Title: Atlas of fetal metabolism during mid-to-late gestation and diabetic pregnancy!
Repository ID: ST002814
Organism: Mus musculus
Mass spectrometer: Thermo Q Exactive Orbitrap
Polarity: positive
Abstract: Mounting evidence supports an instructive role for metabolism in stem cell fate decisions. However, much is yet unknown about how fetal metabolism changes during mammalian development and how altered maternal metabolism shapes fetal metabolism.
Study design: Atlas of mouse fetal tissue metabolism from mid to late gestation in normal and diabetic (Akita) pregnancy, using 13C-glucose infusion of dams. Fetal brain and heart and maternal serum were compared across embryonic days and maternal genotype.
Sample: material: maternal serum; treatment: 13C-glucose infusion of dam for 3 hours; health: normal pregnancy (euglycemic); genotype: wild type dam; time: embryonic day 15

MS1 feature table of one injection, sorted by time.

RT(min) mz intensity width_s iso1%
7.32 151.0827 1.1e5 24 -
7.32 343.1630 1.1e5 37 -
7.32 150.1053 1.1e5 27 -
7.32 103.0777 9.8e4 24 -
7.37 130.0346 2.8e5 18 -
7.37 130.0670 2.7e5 27 -
7.37 348.0689 2.4e5 27 -
7.37 171.0759 2.4e5 33 -
7.37 522.1183 2.3e5 19 34
7.37 151.0873 2.0e5 34 -
7.37 762.2412 1.6e5 21 54
7.37 130.0880 1.6e5 27 -
7.37 681.9935 1.3e5 24 -
7.37 272.0899 1.3e5 21 -
7.37 647.1313 1.1e5 15 -
7.37 177.1228 6.9e4 34 -
7.37 130.0292 5.2e4 24 -
7.37 518.1969 4.5e4 13 -
7.42 130.0331 2.8e5 24 -
7.42 296.1543 2.2e5 18 -
7.42 132.0891 1.3e5 24 -
7.42 258.0744 1.1e5 13 -
7.42 544.0995 1.0e5 15 -
7.42 131.0467 1.0e5 24 -
7.42 110.0270 9.5e4 27 -
7.42 297.1576 9.4e4 16 -
7.42 970.3620 9.0e4 43 -
7.42 150.1341 8.9e4 27 -
7.42 517.1933 7.3e4 21 -
7.42 116.0342 4.0e4 18 -
7.48 515.1870 2.2e5 27 40
7.48 367.1331 2.0e5 24 -
7.48 155.0420 2.0e5 12 -
7.48 173.0913 1.5e5 18 -
7.48 132.0400 1.0e5 27 -
7.48 521.2069 8.6e4 24 -
7.48 261.1435 7.1e4 12 -
7.48 131.0366 7.0e4 27 -
7.48 315.1260 6.9e4 13 -
7.48 160.1076 6.9e4 12 -
7.48 75.0313 5.9e4 18 -
7.53 239.0628 1.3e5 9 -
7.53 389.1149 1.3e5 12 -
7.53 268.1016 8.7e4 21 -
7.53 161.1277 8.6e4 15 -
7.53 102.0744 7.5e4 27 -
7.53 295.1124 7.1e4 12 -
7.53 514.1905 6.3e4 21 -
7.57 219.0968 3.0e5 24 19
7.57 358.1627 2.9e5 30 33
7.57 143.1178 1.5e5 21 -
7.57 345.0591 1.0e5 15 -
7.57 214.1372 5.4e4 24 -
7.57 241.1538 5.2e4 24 -
7.62 208.1174 2.8e5 33 -
7.62 292.1131 2.0e5 15 -
7.62 786.0945 1.8e5 12 -
7.62 250.1044 1.0e5 15 -
7.62 212.0839 7.2e4 15 -
7.62 326.1069 6.8e4 12 -
7.67 420.0910 2.6e5 15 -
7.67 393.5503 1.4e5 12 -
7.67 558.5692 1.4e5 12 -
7.67 463.0968 8.5e4 15 -
7.67 222.1067 8.5e4 15 -
7.72 661.5815 2.9e5 15 -
7.72 826.0987 2.7e5 15 52
7.72 421.0749 2.5e5 15 -
7.72 227.1133 2.1e5 27 -
7.72 991.1158 1.8e5 15 -
7.72 189.0865 1.8e5 30 -
7.72 618.1105 1.6e5 21 -
7.72 547.1173 1.2e5 15 -
7.72 191.0737 1.2e5 24 -
7.72 464.0813 1.2e5 21 -
7.72 317.0833 1.1e5 12 -
7.72 192.0771 1.1e5 21 -
7.72 515.0995 1.0e5 12 -
7.72 212.1777 6.5e4 34 -
7.72 217.1064 6.2e4 106 -
7.77 665.0728 2.9e5 21 -
7.77 331.5454 2.8e5 15 -
7.77 331.1285 1.1e5 28 -
7.77 139.0175 1.0e5 25 -
7.77 73.5643 7.7e4 12 -
7.77 251.0690 5.8e4 21 -
7.77 533.0887 4.9e4 12 -
7.82 308.0901 3.0e5 77 -
7.82 293.1678 2.7e5 37 -
7.82 293.1238 2.6e5 34 -
7.82 498.0578 2.6e5 22 -
7.82 818.1093 2.2e5 18 73
7.82 314.9131 2.0e5 31 -
7.82 376.0630 2.0e5 25 -
7.82 339.0341 2.0e5 25 -
7.82 287.0537 1.9e5 21 -
7.82 82.7601 1.8e5 24 -
7.82 175.0310 1.6e5 22 -
7.82 406.0752 1.6e5 25 -
7.82 495.1291 1.5e5 22 -
7.82 328.0806 1.1e5 24 -
7.82 271.5694 9.9e4 24 -
7.82 478.0964 9.9e4 15 -
7.82 440.0806 9.6e4 25 -
7.82 393.0442 8.1e4 22 -
7.82 391.2827 8.0e4 52 -
7.82 461.1352 7.9e4 18 -
7.82 146.0433 6.5e4 31 -
7.82 256.2627 6.3e4 128 -
7.87 71.6776 3.1e5 16 -
7.87 323.0543 2.4e5 19 47
7.87 898.9154 2.0e5 22 79
7.87 247.0916 1.5e5 34 -
7.87 331.0114 1.5e5 15 -
7.87 420.1082 1.4e5 19 -
7.87 76.0397 1.4e5 43 -
7.87 649.0968 1.3e5 22 59
7.87 480.0844 1.1e5 25 -
7.87 88.0385 1.0e5 28 -
7.87 71.7890 9.3e4 15 -
7.87 107.0533 9.3e4 25 -
7.87 166.0255 8.4e4 22 -
7.87 222.0787 6.9e4 25 -
7.87 371.9898 6.7e4 12 -
7.87 299.3043 6.6e4 115 -
7.87 338.0499 6.1e4 50 -
7.87 105.0740 4.0e4 34 -
7.93 102.0542 3.3e5 22 -
7.93 645.6039 2.4e5 19 50
7.93 150.0666 1.9e5 18 -
7.93 607.1558 1.8e5 22 32
7.93 810.1207 1.6e5 19 94
7.93 78.7658 1.2e5 25 -
7.93 480.5851 1.2e5 15 -
7.93 371.0740 1.2e5 43 -
7.93 175.1073 1.2e5 31 -
7.93 116.1069 8.4e4 34 -
7.93 400.2427 8.1e4 112 -
7.93 123.0401 6.9e4 22 -
7.93 313.1747 5.7e4 41 -
7.93 151.0700 5.6e4 31 -
7.93 228.1224 4.2e4 44 -
7.93 73.5244 4.0e4 19 -
7.98 315.2149 3.2e5 34 21
7.98 314.9229 1.9e5 31 -
7.98 293.1621 1.8e5 25 -
7.98 637.1139 1.4e5 25 101
7.98 168.0432 1.4e5 28 -
7.98 506.1386 1.2e5 16 -
7.98 332.0926 1.0e5 22 -
7.98 667.0829 1.0e5 16 -
7.98 176.0763 9.8e4 28 -
7.98 276.1950 8.8e4 109 -
7.98 86.0604 5.2e4 65 -
7.98 207.1586 4.5e4 94 -
8.03 315.0105 2.3e5 28 -
8.03 161.0827 1.2e5 28 -
8.03 293.1387 1.2e5 16 -
8.03 943.1841 1.2e5 28 77
8.03 314.9913 1.2e5 22 -
8.03 374.1028 1.1e5 25 -
8.03 315.0971 1.0e5 53 -
8.03 490.1612 8.4e4 22 -
8.03 113.0709 7.9e4 31 -
8.03 384.1133 7.7e4 22 -
8.03 114.0549 7.6e4 25 -
8.03 802.6328 7.5e4 28 -
8.03 164.0913 6.5e4 34 -
8.03 491.1631 5.6e4 16 -
8.03 70.0649 4.0e4 12 -
8.08 346.0083 3.1e5 25 -
8.08 337.0481 2.2e5 56 -
8.08 177.0995 1.2e5 25 -
8.08 176.1269 8.5e4 25 -
8.08 176.0942 6.4e4 21 -
8.08 330.1683 5.1e4 88 -
8.08 302.0692 4.6e4 25 -
8.14 176.0549 2.9e5 28 -
8.14 176.0394 8.2e4 25 -
8.14 144.0651 7.6e4 52 -
8.14 363.0343 6.1e4 21 -
8.14 429.9782 4.7e4 53 -
8.14 162.0860 4.0e4 25 -
8.19 354.0105 2.8e5 22 -
8.19 334.0814 1.9e5 56 -
8.19 471.0049 1.9e5 60 -
8.19 351.1077 9.3e4 44 -
8.19 88.1124 6.4e4 18 -
8.19 238.0915 4.0e4 25 -
8.19 671.0658 3.7e4 15 -
8.19 74.0605 3.2e4 37 -
8.23 173.0206 2.4e5 25 -
8.23 356.0088 1.0e5 22 -
8.23 212.0839 9.1e4 72 -
8.23 235.1024 6.1e4 22 -
8.23 257.0607 4.6e4 21 -
8.23 134.0808 4.1e4 21 -
8.28 277.1214 3.2e5 25 -
8.28 278.1249 2.6e5 25 -
8.28 279.1282 1.1e5 22 -
